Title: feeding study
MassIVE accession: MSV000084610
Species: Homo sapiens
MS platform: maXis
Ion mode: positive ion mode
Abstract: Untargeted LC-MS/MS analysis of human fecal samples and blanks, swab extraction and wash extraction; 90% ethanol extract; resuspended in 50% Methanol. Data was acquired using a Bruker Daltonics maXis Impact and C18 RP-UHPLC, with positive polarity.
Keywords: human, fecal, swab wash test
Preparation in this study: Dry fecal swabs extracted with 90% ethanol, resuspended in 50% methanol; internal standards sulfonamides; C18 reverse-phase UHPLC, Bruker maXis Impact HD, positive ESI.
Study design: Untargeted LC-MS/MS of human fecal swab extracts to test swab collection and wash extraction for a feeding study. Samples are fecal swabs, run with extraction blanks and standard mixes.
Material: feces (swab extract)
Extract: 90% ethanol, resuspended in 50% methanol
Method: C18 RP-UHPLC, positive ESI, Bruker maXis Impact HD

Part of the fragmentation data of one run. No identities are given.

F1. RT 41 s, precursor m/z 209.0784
{116.0501, 98}; {117.0496, 27}; {120.0447, 22}; {120.0802, 22}; {123.0819, 27}; {134.0598, 55}; {144.0449, 632}; {145.0491, 107}; {148.0396, 176}; {149.0553, 30}; {162.0551, 1000}; {163.0592, 146}

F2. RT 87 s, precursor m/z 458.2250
{70.0667, 282}; {112.0761, 91}; {145.0617, 113}; {155.0823, 134}; {183.1490, 1000}; {184.1533, 130}; {197.0932, 94}; {211.1446, 183}; {224.1022, 277}; {252.0968, 237}; {270.1089, 322}; {286.1748, 416}; {346.1705, 157}; {355.2009, 211}

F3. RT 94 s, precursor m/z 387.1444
{102.0747, 52}; {157.0175, 53}; {183.0305, 117}; {184.0156, 488}; {186.0130, 68}; {212.0382, 62}; {226.0504, 405}; {227.0577, 1000}; {228.0539, 142}; {229.0539, 200}; {299.1396, 232}; {301.1424, 78}

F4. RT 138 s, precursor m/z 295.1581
{91.0544, 196}; {109.0622, 44}; {119.0511, 112}; {123.0798, 106}; {133.0969, 34}; {136.0763, 1000}; {137.0780, 99}; {137.1011, 44}; {150.0785, 157}; {166.1257, 42}; {175.0255, 66}; {179.0675, 57}; {237.1144, 95}; {293.1130, 38}

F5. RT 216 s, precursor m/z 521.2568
{110.0720, 42}; {115.0540, 24}; {116.0717, 24}; {120.0812, 29}; {130.0494, 26}; {201.1239, 30}; {229.1544, 53}; {247.1408, 24}; {251.1278, 25}; {263.1193, 36}; {281.1367, 34}; {295.1135, 26}; {425.2025, 24}; {521.2560, 1000}

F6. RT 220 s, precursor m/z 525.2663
{206.0812, 45}; {220.1080, 75}; {223.1084, 95}; {265.1300, 50}; {267.1573, 42}; {306.1435, 181}; {307.1421, 59}; {335.1256, 51}; {349.1499, 241}; {377.1457, 112}; {412.1822, 460}; {413.1873, 122}; {444.2226, 40}; {525.2666, 1000}

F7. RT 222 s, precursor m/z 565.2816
{110.0696, 20}; {116.0718, 26}; {201.1209, 20}; {209.0813, 23}; {217.0810, 22}; {265.0981, 21}; {281.1379, 24}; {295.1488, 27}; {307.1482, 30}; {309.1336, 20}; {309.1693, 20}; {321.1350, 20}; {323.1514, 43}; {565.2812, 1000}

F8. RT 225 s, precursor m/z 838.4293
{171.0768, 76}; {183.1481, 104}; {353.2177, 267}; {381.2140, 302}; {382.2188, 74}; {383.2287, 130}; {438.2332, 214}; {439.2324, 67}; {553.2977, 1000}; {554.2993, 401}; {555.3066, 68}; {666.3444, 209}; {723.3673, 155}; {838.4285, 440}

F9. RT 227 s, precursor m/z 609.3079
{120.0825, 9}; {129.1032, 9}; {136.0742, 8}; {201.1221, 8}; {209.0775, 11}; {213.1215, 9}; {215.1384, 9}; {263.1377, 15}; {293.1348, 8}; {295.1444, 10}; {305.1329, 8}; {357.1490, 12}; {592.3867, 17}; {609.3081, 1000}

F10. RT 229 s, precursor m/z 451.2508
{109.0655, 32}; {116.0698, 27}; {120.0790, 30}; {127.0389, 24}; {180.1019, 34}; {203.0980, 24}; {209.0810, 27}; {223.1259, 31}; {227.0857, 26}; {267.1195, 42}; {267.1571, 152}; {268.1574, 26}; {279.1238, 31}; {451.2495, 1000}

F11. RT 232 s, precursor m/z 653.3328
{209.0767, 15}; {237.1097, 15}; {267.1571, 63}; {312.1550, 15}; {329.1615, 13}; {337.1201, 15}; {341.1679, 15}; {356.1101, 16}; {367.2063, 14}; {411.1994, 12}; {522.2180, 13}; {651.2911, 18}; {651.3640, 12}; {653.3337, 1000}

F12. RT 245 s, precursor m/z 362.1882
{86.0956, 302}; {89.0599, 721}; {133.0889, 578}; {166.0751, 924}; {180.1009, 329}; {185.0801, 339}; {201.0468, 1000}; {203.0376, 498}; {229.0729, 326}; {231.0751, 967}; {235.0761, 349}; {302.1438, 302}; {359.6849, 535}; {362.1855, 685}

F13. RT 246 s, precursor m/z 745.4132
{745.4131, 1000}

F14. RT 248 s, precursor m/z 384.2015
{110.0701, 86}; {123.0402, 97}; {133.0862, 148}; {175.0262, 82}; {183.0632, 121}; {207.1088, 87}; {209.0778, 169}; {235.0834, 82}; {237.1111, 89}; {251.0851, 88}; {255.1129, 82}; {258.1357, 187}; {266.1057, 88}; {384.2013, 1000}

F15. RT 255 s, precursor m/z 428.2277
{89.0599, 46}; {133.0852, 53}; {177.1110, 35}; {205.0887, 14}; {209.0772, 18}; {223.0932, 18}; {233.0689, 31}; {267.1206, 16}; {277.0938, 29}; {403.2054, 25}; {425.2176, 71}; {425.7175, 68}; {426.2267, 21}; {428.2272, 1000}

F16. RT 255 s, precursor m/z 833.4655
{462.2644, 5}; {833.4650, 1000}

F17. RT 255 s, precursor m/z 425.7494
{89.0608, 566}; {103.0371, 802}; {133.0845, 1000}; {177.1112, 535}; {189.0439, 206}; {205.0856, 210}; {207.0489, 231}; {209.0790, 222}; {233.0647, 248}; {240.1093, 286}; {251.0789, 286}; {267.1169, 251}; {277.0979, 318}; {303.1284, 261}

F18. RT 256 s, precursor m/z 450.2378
{89.0594, 37}; {133.0848, 58}; {144.0762, 17}; {177.1102, 30}; {196.0832, 9}; {233.0686, 17}; {251.0781, 18}; {277.0932, 17}; {425.2188, 12}; {447.2300, 99}; {447.7307, 63}; {448.2369, 15}; {448.7327, 9}; {450.2389, 1000}

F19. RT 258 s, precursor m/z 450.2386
{89.0595, 56}; {133.0845, 40}; {144.0749, 11}; {177.1112, 29}; {189.0409, 11}; {218.0975, 11}; {233.0688, 34}; {240.1091, 15}; {251.0787, 16}; {267.1153, 12}; {447.2303, 105}; {447.7318, 58}; {448.2303, 22}; {450.2383, 1000}

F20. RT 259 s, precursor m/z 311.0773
{92.0488, 139}; {108.0432, 353}; {127.0484, 31}; {141.0517, 34}; {154.0596, 95}; {155.0667, 70}; {156.0096, 389}; {156.0750, 1000}; {157.0776, 65}; {173.0556, 86}; {218.0204, 100}; {230.0773, 52}; {245.1004, 128}; {311.0775, 177}

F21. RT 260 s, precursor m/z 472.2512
{89.0592, 41}; {133.0847, 38}; {144.0746, 18}; {166.0876, 9}; {177.1105, 30}; {233.0668, 10}; {277.0932, 9}; {344.1687, 8}; {345.1732, 13}; {447.2317, 9}; {469.2424, 72}; {469.7437, 53}; {470.2454, 19}; {472.2507, 1000}

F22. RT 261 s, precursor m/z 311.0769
{92.0487, 189}; {108.0432, 382}; {127.0490, 38}; {141.0516, 42}; {154.0592, 106}; {155.0666, 64}; {156.0094, 340}; {156.0747, 1000}; {157.0776, 56}; {173.0563, 88}; {218.0198, 76}; {230.0768, 48}; {245.1003, 108}; {311.0768, 128}

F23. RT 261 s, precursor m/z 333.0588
{123.0775, 57}; {189.0391, 52}; {212.1039, 117}; {215.1044, 85}; {228.0865, 85}; {229.1314, 260}; {233.0655, 64}; {243.1099, 194}; {255.1125, 53}; {257.1247, 1000}; {258.1332, 56}; {285.1204, 234}; {303.1268, 56}; {333.0569, 133}

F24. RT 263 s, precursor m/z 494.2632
{89.0585, 25}; {133.0841, 38}; {144.0749, 14}; {166.0885, 5}; {177.1103, 21}; {221.1354, 8}; {233.0684, 6}; {277.0924, 7}; {469.2415, 6}; {491.2540, 56}; {491.7569, 31}; {492.2572, 14}; {494.2627, 1000}

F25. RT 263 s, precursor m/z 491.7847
{89.0584, 1000}; {123.0409, 106}; {131.0676, 98}; {133.0842, 914}; {144.0751, 354}; {166.0869, 214}; {177.1092, 566}; {178.1136, 93}; {218.0948, 151}; {221.1361, 198}; {262.1245, 130}; {277.0913, 131}; {321.1178, 105}; {469.2411, 162}

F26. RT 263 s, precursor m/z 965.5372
{89.0593, 8}; {133.0854, 15}; {177.1113, 6}; {255.1150, 6}; {575.2673, 6}; {646.1868, 6}; {961.5751, 9}; {965.5362, 1000}

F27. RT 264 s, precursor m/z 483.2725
{89.0592, 987}; {90.0611, 77}; {110.0704, 165}; {124.0757, 74}; {133.0842, 1000}; {144.0743, 158}; {156.0738, 223}; {177.1101, 359}; {209.0764, 93}; {221.1348, 130}; {358.1900, 84}; {438.2923, 87}; {466.2854, 97}; {481.2403, 107}

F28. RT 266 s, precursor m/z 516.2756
{89.0590, 30}; {133.0843, 36}; {144.0737, 14}; {166.0885, 8}; {177.1095, 24}; {221.1373, 6}; {233.0678, 5}; {462.2592, 5}; {491.2540, 5}; {513.2654, 40}; {513.7683, 34}; {514.2703, 12}; {516.2751, 1000}

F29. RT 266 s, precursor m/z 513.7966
{89.0587, 669}; {102.0672, 128}; {103.0373, 118}; {133.0847, 1000}; {144.0741, 260}; {166.0871, 161}; {177.1102, 426}; {188.1002, 119}; {396.3209, 614}; {397.3252, 141}; {414.3288, 276}; {415.3338, 124}; {494.2857, 479}; {495.2900, 163}

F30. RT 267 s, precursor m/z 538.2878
{89.0589, 23}; {133.0838, 28}; {144.0747, 14}; {166.0873, 10}; {177.1093, 18}; {535.2787, 35}; {535.7811, 25}; {536.2809, 10}; {538.2876, 1000}
